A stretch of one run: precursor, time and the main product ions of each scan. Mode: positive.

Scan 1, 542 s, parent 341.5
{"peak_mz": [73.1, 83.2, 89.1, 95.1, 99.1, 99.2, 109.2, 125.1, 130.2, 139.2, 145.3, 146.3, 173.5, 197.3, 243.3, 283.4, 291.5, 301.4, 341.5, 341.5, 341.6], "int": [5, 3, 100, 3, 7, 3, 3, 4, 5, 39, 43, 5, 10, 12, 3, 3, 3, 3, 24, 3, 16]}

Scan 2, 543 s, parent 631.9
{"peak_mz": [78.6, 80.2, 88.6, 108.0, 121.5, 143.7, 173.5, 173.5, 226.9, 247.0, 353.6, 391.6, 429.6, 631.9, 632.0], "int": [6, 6, 6, 5, 6, 5, 39, 24, 5, 6, 13, 6, 19, 100, 8]}

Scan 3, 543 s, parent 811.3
{"peak_mz": [100.4, 110.1, 114.2, 116.6, 129.3, 136.2, 154.1, 163.8, 164.7, 173.5, 177.8, 189.1, 190.2, 206.2, 208.9, 263.9, 279.1, 307.6, 379.0, 435.3, 461.6, 495.5, 574.7, 579.2, 649.0, 650.0, 700.1, 811.3], "int": [5, 6, 5, 5, 5, 44, 6, 6, 7, 100, 7, 7, 8, 8, 7, 7, 8, 7, 8, 8, 7, 7, 9, 8, 44, 26, 9, 35]}

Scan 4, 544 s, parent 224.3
{"peak_mz": [57.0, 58.1, 60.1, 73.0, 79.1, 91.0, 91.1, 93.2, 95.1, 105.1, 114.1, 119.2, 121.2, 132.1, 139.1, 142.1, 155.1, 156.1, 160.1, 165.2, 165.2, 173.5, 178.1, 179.2, 183.2, 201.2, 224.4, 224.4], "int": [3, 14, 8, 6, 18, 2, 12, 59, 5, 2, 57, 6, 24, 25, 1, 16, 26, 5, 23, 2, 40, 4, 3, 3, 20, 6, 100, 2]}

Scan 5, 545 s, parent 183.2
{"peak_mz": [57.7, 59.8, 60.0, 71.0, 71.3, 73.0, 81.2, 97.2, 101.2, 101.2, 108.0, 114.1, 119.1, 123.2, 125.2, 125.5, 132.1, 142.1, 152.6, 155.1, 160.1, 165.3, 171.8, 173.5, 173.5, 183.2, 183.2, 183.4], "int": [4, 5, 18, 4, 4, 23, 6, 5, 5, 4, 5, 54, 57, 13, 8, 4, 36, 100, 4, 61, 7, 9, 4, 8, 8, 12, 11, 10]}

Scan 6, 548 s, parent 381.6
{"peak_mz": [63.5, 66.9, 74.4, 95.2, 115.2, 123.2, 125.7, 173.5, 173.5, 176.5, 179.2, 180.3, 181.3, 229.8, 320.6, 352.2, 359.4, 376.9, 381.6, 381.6, 381.6, 381.6, 381.7], "int": [3, 3, 3, 4, 6, 3, 3, 5, 9, 4, 3, 6, 5, 3, 3, 4, 33, 3, 6, 5, 100, 5, 6]}

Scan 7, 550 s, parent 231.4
{"peak_mz": [69.1, 70.3, 105.2, 106.1, 145.2, 147.2, 150.1, 157.3, 161.3, 168.1, 169.3, 171.3, 173.5, 185.3, 187.3, 189.3, 191.2, 198.9, 203.3, 213.3, 218.7, 231.4], "int": [35, 4, 12, 34, 5, 5, 10, 6, 5, 14, 7, 19, 12, 11, 4, 13, 8, 4, 16, 9, 5, 100]}

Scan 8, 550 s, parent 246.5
{"peak_mz": [64.9, 81.2, 88.2, 95.4, 97.1, 105.2, 115.1, 117.6, 133.1, 136.2, 138.1, 147.3, 173.5, 177.1, 186.3, 195.2, 205.2, 228.5, 246.4, 246.4, 246.5, 246.5], "int": [2, 2, 3, 2, 3, 2, 8, 2, 3, 6, 2, 2, 6, 11, 5, 2, 4, 3, 2, 3, 100, 22]}

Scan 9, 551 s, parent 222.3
{"peak_mz": [53.9, 58.1, 59.1, 59.7, 65.2, 67.5, 91.1, 97.1, 106.1, 112.1, 118.2, 119.2, 130.1, 130.8, 135.2, 140.1, 141.1, 153.1, 163.2, 173.5, 178.3, 181.3, 195.3, 216.8, 222.3, 222.4, 222.4, 222.4], "int": [3, 46, 9, 3, 4, 3, 33, 3, 3, 23, 7, 41, 4, 3, 30, 14, 6, 4, 23, 11, 40, 8, 4, 4, 100, 24, 5, 6]}

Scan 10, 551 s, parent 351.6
{"peak_mz": [71.3, 81.2, 95.2, 99.3, 101.2, 109.2, 113.4, 118.4, 119.8, 121.1, 121.2, 173.5, 173.7, 187.0, 203.2, 281.5, 295.4, 303.8, 351.5, 351.6, 351.6, 351.7], "int": [2, 2, 2, 2, 3, 2, 2, 2, 2, 2, 2, 10, 2, 2, 2, 2, 2, 2, 30, 100, 4, 3]}

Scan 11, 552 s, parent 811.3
{"peak_mz": [89.0, 89.9, 98.2, 104.4, 107.0, 116.3, 136.2, 145.0, 164.5, 173.5, 173.6, 189.0, 201.5, 226.4, 239.6, 265.5, 344.7, 359.4, 386.6, 418.9, 428.3, 491.5, 599.2, 609.5, 649.0, 650.0, 811.2], "int": [5, 4, 5, 5, 5, 5, 45, 7, 8, 100, 18, 9, 10, 8, 9, 8, 10, 11, 11, 9, 10, 10, 10, 10, 34, 29, 14]}

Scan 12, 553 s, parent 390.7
{"peak_mz": [71.2, 81.2, 83.2, 92.9, 95.2, 104.3, 109.0, 122.2, 148.6, 149.2, 150.4, 167.2, 173.5, 178.1, 204.4, 262.3, 284.0, 305.5, 338.9, 349.5, 372.7, 390.6, 390.6, 390.6, 390.7], "int": [18, 4, 7, 4, 6, 4, 4, 40, 4, 100, 4, 15, 45, 4, 4, 4, 4, 4, 4, 4, 4, 7, 4, 12, 91]}

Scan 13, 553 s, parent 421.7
{"peak_mz": [67.1, 71.2, 81.2, 95.2, 99.2, 109.2, 125.2, 135.3, 153.2, 153.2, 154.2, 154.2, 173.5, 251.5, 252.5, 269.5, 403.6, 404.6, 421.6, 421.7, 421.7], "int": [2, 3, 2, 3, 3, 3, 4, 3, 100, 3, 3, 5, 5, 17, 2, 3, 19, 3, 3, 13, 2]}

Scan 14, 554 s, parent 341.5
{"peak_mz": [73.1, 76.1, 80.0, 83.2, 89.1, 99.1, 99.2, 101.2, 109.2, 125.1, 125.2, 130.2, 139.2, 145.2, 145.3, 173.5, 187.2, 197.3, 221.1, 243.3, 291.5, 341.5, 341.5, 341.6, 341.6], "int": [6, 2, 2, 5, 100, 9, 7, 6, 4, 5, 4, 4, 24, 2, 49, 11, 6, 11, 2, 30, 4, 35, 4, 6, 5]}

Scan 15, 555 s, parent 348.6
{"peak_mz": [86.2, 95.2, 107.9, 109.2, 123.2, 125.2, 153.1, 173.5, 173.5, 212.4, 216.2, 226.4, 229.1, 248.4, 262.5, 262.9, 264.1, 279.2, 318.3, 348.5, 348.6, 348.6, 348.6, 348.6], "int": [100, 13, 7, 8, 10, 11, 7, 18, 14, 23, 6, 27, 6, 61, 58, 6, 6, 7, 7, 10, 8, 10, 13, 12]}

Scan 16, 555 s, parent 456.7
{"peak_mz": [84.0, 173.5, 173.5, 213.9, 216.8, 229.0, 257.4, 258.4, 258.9, 285.4, 303.4, 304.4, 376.6, 394.6, 395.6, 404.6, 411.6, 412.6, 421.6, 422.6, 423.6, 425.7, 439.7, 440.7, 456.7, 456.8], "int": [1, 6, 3, 1, 1, 1, 18, 3, 1, 16, 31, 6, 3, 43, 10, 2, 14, 3, 4, 10, 2, 1, 22, 6, 100, 2]}

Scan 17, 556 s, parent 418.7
{"peak_mz": [71.2, 85.2, 101.2, 111.1, 111.2, 129.2, 136.2, 147.2, 149.2, 150.2, 173.5, 173.5, 183.3, 201.3, 202.3, 248.5, 288.0, 321.3, 329.5, 401.6, 406.1, 418.7, 418.7], "int": [10, 4, 6, 3, 12, 11, 100, 6, 11, 3, 5, 4, 9, 31, 5, 4, 3, 3, 8, 23, 3, 4, 69]}

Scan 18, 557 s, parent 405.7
{"peak_mz": [85.2, 113.2, 137.2, 138.2, 166.7, 173.5, 212.3, 238.3, 309.4, 387.6, 405.6, 405.6, 405.7, 405.7, 405.7], "int": [3, 2, 100, 3, 2, 10, 2, 2, 4, 2, 8, 5, 21, 4, 5]}

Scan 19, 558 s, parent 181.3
{"peak_mz": [58.0, 59.1, 69.1, 69.1, 79.1, 81.2, 93.2, 95.2, 107.2, 117.1, 119.2, 121.2, 121.2, 123.2, 135.3, 139.2, 140.1, 145.2, 163.3, 181.3], "int": [1, 2, 1, 2, 4, 5, 11, 10, 20, 4, 3, 3, 13, 2, 30, 5, 4, 7, 21, 100]}

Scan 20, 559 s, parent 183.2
{"peak_mz": [57.0, 57.5, 60.0, 71.1, 73.0, 91.0, 93.2, 97.2, 101.1, 101.2, 107.2, 114.1, 116.0, 116.1, 119.1, 123.2, 123.2, 125.2, 132.1, 135.4, 141.3, 142.1, 142.1, 155.1, 160.1, 173.5, 183.3, 183.4], "int": [21, 5, 21, 5, 9, 11, 5, 5, 27, 5, 6, 100, 5, 4, 88, 6, 4, 6, 23, 5, 4, 15, 36, 10, 7, 10, 31, 7]}

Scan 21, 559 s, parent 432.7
{"peak_mz": [118.7, 123.2, 125.2, 136.2, 137.2, 139.0, 148.0, 155.3, 162.9, 173.5, 186.3, 320.6, 322.9, 432.7, 432.7], "int": [2, 3, 4, 100, 3, 2, 2, 2, 2, 25, 2, 2, 2, 4, 79]}

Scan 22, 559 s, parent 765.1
{"peak_mz": [88.0, 98.5, 105.9, 121.7, 140.2, 143.3, 144.3, 152.1, 173.5, 173.5, 204.5, 259.5, 277.5, 290.2, 313.0, 313.5, 351.6, 352.6, 369.6, 387.6, 388.6, 405.6, 475.3, 494.9, 635.0, 765.1, 765.2], "int": [5, 7, 6, 9, 8, 9, 8, 8, 91, 36, 10, 19, 26, 10, 11, 15, 100, 33, 19, 66, 21, 21, 13, 11, 11, 12, 15]}

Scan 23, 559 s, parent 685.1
{"peak_mz": [103.5, 109.2, 121.3, 141.3, 155.3, 167.2, 173.5, 195.0, 205.4, 216.0, 226.2, 236.5, 248.4, 251.4, 271.6, 325.6, 326.6, 362.3, 480.8, 515.9, 593.3, 638.0], "int": [3, 6, 4, 5, 7, 4, 14, 4, 4, 4, 3, 4, 4, 10, 3, 100, 25, 4, 4, 4, 4, 3]}

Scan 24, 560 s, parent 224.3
{"peak_mz": [57.0, 58.1, 60.1, 73.0, 79.1, 91.1, 93.2, 95.1, 105.1, 114.1, 119.2, 121.2, 132.1, 133.1, 139.1, 142.1, 155.1, 156.1, 160.1, 165.2, 173.5, 178.1, 179.2, 182.3, 183.2, 183.3, 201.2, 224.4], "int": [6, 14, 8, 6, 20, 12, 62, 5, 2, 65, 5, 29, 26, 2, 2, 21, 29, 6, 30, 42, 4, 3, 5, 5, 25, 11, 5, 100]}

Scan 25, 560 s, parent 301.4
{"peak_mz": [73.9, 75.9, 81.2, 97.2, 107.2, 111.2, 165.3, 173.5, 173.5, 183.3, 204.5, 221.3, 237.4, 244.3, 265.4, 274.3, 279.4, 301.4, 301.4, 301.5], "int": [4, 5, 6, 10, 5, 8, 16, 11, 7, 9, 6, 5, 4, 4, 18, 6, 5, 100, 8, 5]}

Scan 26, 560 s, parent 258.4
{"peak_mz": [69.1, 70.5, 95.2, 111.2, 119.7, 121.2, 132.3, 135.3, 140.8, 143.0, 146.8, 146.8, 146.9, 153.3, 163.3, 167.4, 173.5, 181.3, 230.8, 241.4, 254.9, 258.5], "int": [2, 2, 4, 4, 2, 14, 2, 7, 2, 2, 2, 3, 3, 5, 4, 2, 3, 100, 2, 10, 2, 29]}

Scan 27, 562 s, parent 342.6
{"peak_mz": [66.1, 81.2, 97.2, 105.1, 109.2, 125.2, 126.8, 146.8, 146.9, 146.9, 163.2, 165.3, 173.5, 181.3, 183.3, 244.4, 265.4, 301.4, 301.4, 301.4, 302.4, 307.5, 342.6], "int": [2, 5, 4, 3, 5, 4, 2, 3, 3, 2, 6, 6, 5, 4, 4, 5, 10, 3, 100, 4, 15, 6, 3]}

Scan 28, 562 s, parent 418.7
{"peak_mz": [71.2, 85.2, 101.2, 107.2, 111.2, 113.2, 129.2, 136.2, 137.2, 147.2, 149.2, 153.9, 173.5, 183.3, 201.3, 329.5, 401.6, 402.6, 418.7], "int": [4, 4, 4, 3, 9, 3, 9, 100, 3, 6, 8, 2, 8, 6, 25, 4, 16, 4, 66]}

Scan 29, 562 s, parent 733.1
{"peak_mz": [97.1, 98.4, 101.3, 115.5, 134.2, 136.2, 137.2, 173.5, 208.2, 224.0, 280.2, 344.0, 405.1, 432.7, 488.8, 506.8, 507.8, 519.4, 522.5, 635.0, 675.5, 715.1, 716.1], "int": [4, 5, 4, 4, 5, 90, 13, 20, 5, 6, 5, 5, 5, 7, 7, 100, 33, 5, 5, 6, 5, 40, 23]}

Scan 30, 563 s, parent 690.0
{"peak_mz": [102.4, 117.4, 118.3, 149.8, 171.6, 173.5, 230.5, 267.0, 493.4, 527.8, 628.1, 690.0, 690.1], "int": [4, 4, 5, 4, 3, 25, 4, 4, 4, 20, 4, 100, 5]}

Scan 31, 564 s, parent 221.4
{"peak_mz": [58.1, 59.9, 91.1, 95.2, 105.2, 107.2, 112.1, 120.2, 121.2, 123.2, 135.2, 135.3, 140.1, 140.1, 163.3, 173.5, 181.3, 193.4, 221.4, 221.4, 221.4], "int": [6, 4, 7, 10, 7, 7, 14, 11, 8, 7, 6, 16, 4, 5, 13, 14, 100, 30, 15, 5, 13]}

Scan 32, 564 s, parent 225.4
{"peak_mz": [55.1, 58.1, 61.1, 79.1, 83.2, 85.0, 93.2, 94.2, 99.1, 100.1, 100.2, 114.1, 117.1, 118.1, 122.2, 140.1, 141.1, 142.1, 143.3, 144.1, 162.1, 162.2, 166.2, 173.5, 185.2, 225.4, 225.4, 225.5], "int": [5, 8, 7, 11, 6, 11, 15, 18, 9, 16, 17, 21, 30, 100, 7, 11, 27, 8, 8, 21, 45, 6, 17, 6, 15, 53, 61, 5]}

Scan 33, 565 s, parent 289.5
{"peak_mz": [57.1, 71.2, 81.2, 85.2, 95.2, 111.2, 113.2, 129.2, 137.2, 171.3, 176.1, 177.3, 179.3, 193.4, 221.4, 239.4, 253.4, 267.3], "int": [13, 7, 10, 21, 11, 8, 25, 18, 11, 8, 3, 10, 8, 25, 100, 11, 21, 4]}

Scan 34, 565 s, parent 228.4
{"peak_mz": [55.1, 56.0, 67.1, 69.1, 81.2, 83.2, 93.2, 95.2, 97.2, 101.1, 102.1, 109.2, 115.1, 119.1, 119.2, 120.1, 133.2, 143.1, 146.1, 147.3, 164.1, 164.1, 175.3, 182.1, 187.1, 193.4, 211.4, 228.4], "int": [36, 4, 41, 21, 44, 33, 9, 100, 17, 3, 5, 51, 5, 5, 9, 23, 12, 4, 5, 9, 9, 7, 46, 3, 5, 18, 8, 13]}

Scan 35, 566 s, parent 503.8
{"peak_mz": [72.3, 78.9, 86.2, 86.5, 98.7, 108.1, 137.2, 173.5, 207.3, 221.3, 223.3, 223.5, 227.4, 232.0, 311.9, 314.9, 327.5, 451.9, 503.7, 503.8, 503.8], "int": [6, 5, 5, 4, 4, 6, 8, 14, 100, 62, 4, 4, 5, 5, 5, 5, 5, 5, 6, 7, 75]}

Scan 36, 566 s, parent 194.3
{"peak_mz": [55.6, 58.1, 67.7, 71.0, 83.5, 88.6, 89.1, 91.9, 93.2, 102.1, 104.3, 107.2, 108.5, 109.1, 112.1, 112.1, 135.2, 149.2, 152.3, 153.2, 167.0, 173.5, 176.3, 194.3, 194.3], "int": [3, 18, 3, 9, 3, 3, 4, 3, 3, 3, 3, 10, 3, 4, 14, 8, 92, 9, 5, 3, 3, 10, 3, 100, 3]}

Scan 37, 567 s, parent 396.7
{"peak_mz": [95.2, 98.1, 103.2, 109.2, 111.2, 143.2, 161.3, 172.8, 173.5, 179.1, 193.2, 201.3, 202.3, 240.7, 289.0, 331.7, 354.9, 355.5, 361.6, 379.6, 396.6, 396.6], "int": [5, 4, 100, 6, 8, 6, 17, 5, 30, 4, 5, 53, 6, 5, 5, 4, 5, 5, 5, 7, 6, 5]}

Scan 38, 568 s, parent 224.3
{"peak_mz": [57.0, 58.1, 60.1, 73.0, 79.1, 91.0, 91.1, 93.2, 95.1, 114.1, 119.2, 121.2, 132.1, 133.1, 142.1, 155.1, 156.1, 160.1, 165.2, 173.5, 173.5, 178.1, 179.2, 183.2, 183.3, 201.2, 224.4], "int": [4, 13, 8, 6, 18, 2, 10, 60, 6, 54, 5, 25, 23, 2, 17, 28, 6, 28, 41, 2, 4, 2, 3, 24, 3, 5, 100]}

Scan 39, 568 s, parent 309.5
{"peak_mz": [59.1, 67.1, 67.1, 81.2, 105.2, 107.2, 109.2, 123.2, 137.2, 146.8, 146.8, 146.9, 146.9, 165.3, 176.2, 245.4, 263.5, 273.5, 290.9, 291.5, 292.5, 306.4, 309.5, 309.5], "int": [38, 4, 10, 13, 12, 10, 13, 15, 10, 4, 5, 7, 4, 12, 4, 15, 22, 39, 5, 100, 12, 4, 11, 16]}

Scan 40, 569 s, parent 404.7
{"peak_mz": [67.1, 81.2, 83.2, 95.2, 97.2, 107.2, 109.2, 125.2, 135.2, 136.2, 137.2, 137.3, 173.5, 189.3, 251.4, 363.6, 387.6, 404.7, 404.7], "int": [1, 2, 2, 2, 6, 3, 2, 7, 1, 60, 8, 6, 3, 3, 2, 2, 4, 1, 100]}

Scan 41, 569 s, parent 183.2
{"peak_mz": [51.7, 53.8, 54.0, 57.0, 60.0, 73.0, 91.0, 92.1, 95.2, 98.1, 101.1, 101.2, 105.2, 114.1, 119.1, 123.2, 132.1, 137.2, 139.1, 142.1, 142.1, 155.1, 160.1, 168.5, 173.5, 183.3, 183.3, 183.4], "int": [4, 4, 4, 20, 22, 6, 7, 4, 4, 5, 26, 7, 5, 100, 96, 6, 17, 5, 6, 15, 45, 12, 6, 4, 11, 4, 8, 11]}

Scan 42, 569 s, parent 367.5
{"peak_mz": [100.3, 101.2, 103.9, 111.2, 121.2, 124.3, 173.5, 173.5, 174.8, 195.3, 195.3, 196.3, 247.7, 281.4, 282.4, 304.2, 327.4, 352.3, 367.5, 367.5, 367.6, 367.7], "int": [4, 5, 4, 4, 5, 4, 24, 10, 3, 37, 5, 5, 4, 63, 8, 4, 30, 5, 100, 8, 10, 14]}

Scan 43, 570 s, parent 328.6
{"peak_mz": [73.1, 99.1, 100.2, 113.2, 114.2, 116.2, 125.2, 128.3, 150.0, 170.3, 173.5, 182.3, 182.3, 202.3, 203.3, 213.1, 214.4, 215.4, 216.9, 219.1, 242.5, 261.0, 328.6], "int": [3, 3, 100, 7, 84, 10, 11, 43, 2, 31, 29, 12, 42, 21, 28, 2, 98, 8, 2, 2, 8, 2, 17]}

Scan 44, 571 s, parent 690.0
{"peak_mz": [80.8, 81.8, 86.3, 95.4, 100.8, 104.0, 112.0, 124.7, 135.4, 136.9, 145.7, 173.5, 231.2, 247.0, 269.1, 301.7, 362.0, 490.8, 527.8, 528.8, 634.5, 690.0, 690.1], "int": [2, 2, 2, 2, 2, 2, 2, 2, 2, 2, 2, 18, 2, 2, 2, 2, 2, 2, 14, 5, 2, 100, 4]}

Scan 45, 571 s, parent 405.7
{"peak_mz": [75.1, 85.2, 95.2, 109.2, 121.2, 125.2, 136.2, 137.2, 137.3, 138.2, 146.9, 173.5, 387.6, 388.6, 405.6, 405.6, 405.7, 405.7, 405.7], "int": [2, 4, 2, 3, 3, 3, 8, 100, 4, 4, 3, 4, 23, 3, 6, 7, 42, 4, 25]}

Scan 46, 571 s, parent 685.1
{"peak_mz": [113.2, 139.2, 141.3, 155.3, 173.5, 223.4, 251.4, 325.6, 326.6, 343.6, 344.6], "int": [3, 2, 4, 19, 5, 8, 9, 100, 23, 10, 3]}

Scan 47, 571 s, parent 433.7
{"peak_mz": [93.2, 96.1, 109.2, 121.2, 123.2, 125.2, 138.2, 149.2, 151.2, 152.2, 171.9, 173.5, 173.5, 173.5, 205.3, 216.8, 363.9, 399.6, 433.6, 433.7, 433.7, 433.7], "int": [5, 6, 7, 8, 65, 11, 11, 6, 6, 27, 5, 8, 9, 10, 6, 5, 5, 6, 6, 11, 30, 100]}

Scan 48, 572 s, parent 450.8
{"peak_mz": [72.4, 77.5, 85.8, 93.2, 95.8, 145.3, 173.5, 173.5, 189.5, 211.4, 214.4, 220.3, 279.4, 290.5, 308.5, 432.7, 433.7, 450.7, 450.7, 450.8, 450.8], "int": [6, 4, 5, 6, 5, 4, 5, 26, 5, 5, 4, 5, 5, 6, 10, 9, 5, 5, 10, 100, 5]}

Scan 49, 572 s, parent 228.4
{"peak_mz": [55.1, 56.0, 67.1, 69.1, 81.2, 83.2, 93.2, 95.2, 97.2, 109.2, 115.1, 119.1, 119.2, 120.1, 126.1, 133.2, 142.1, 143.1, 164.1, 164.1, 173.5, 175.3, 187.1, 187.2, 193.4, 205.2, 211.4, 228.4], "int": [32, 3, 41, 22, 46, 32, 11, 100, 21, 48, 3, 6, 11, 13, 4, 16, 6, 11, 3, 5, 10, 41, 4, 4, 25, 2, 9, 12]}

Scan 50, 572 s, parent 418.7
{"peak_mz": [71.2, 85.1, 101.2, 110.0, 111.2, 113.0, 129.2, 136.2, 138.9, 147.2, 149.2, 150.0, 173.5, 173.5, 183.3, 201.3, 213.3, 231.4, 329.5, 377.6, 392.5, 401.6, 418.6, 418.7, 418.7], "int": [12, 4, 8, 4, 20, 5, 27, 100, 4, 13, 21, 4, 14, 8, 14, 66, 6, 6, 12, 7, 4, 39, 13, 62, 4]}

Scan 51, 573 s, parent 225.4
{"peak_mz": [61.1, 79.1, 80.1, 83.2, 85.0, 93.2, 94.2, 100.2, 114.1, 117.1, 118.1, 121.2, 122.2, 132.1, 140.1, 141.1, 143.3, 144.1, 162.1, 162.2, 165.2, 165.3, 166.2, 173.5, 180.2, 185.2, 225.4, 225.4], "int": [14, 9, 7, 15, 8, 19, 25, 34, 17, 35, 80, 9, 8, 8, 35, 62, 12, 7, 32, 8, 9, 11, 23, 13, 11, 34, 59, 100]}

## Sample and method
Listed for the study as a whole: Synechococcus, environmental samples
Mass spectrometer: Orbitrap ID-X
Study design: Interlaboratory comparison of LC-MS analysis of marine dissolved organic matter and algal extracts. Samples include algal extracts (A), a mixture (M), and dilutions/mixtures thereof, with blanks and QC mixes measured in triplicate in positive mode.
Sample: method: Orbitrap ID-X, positive mode, MS2; material: algal extract; extract: PPL solid-phase extraction
Data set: DOM Interlab-LCMS 2021 - lab13
Repository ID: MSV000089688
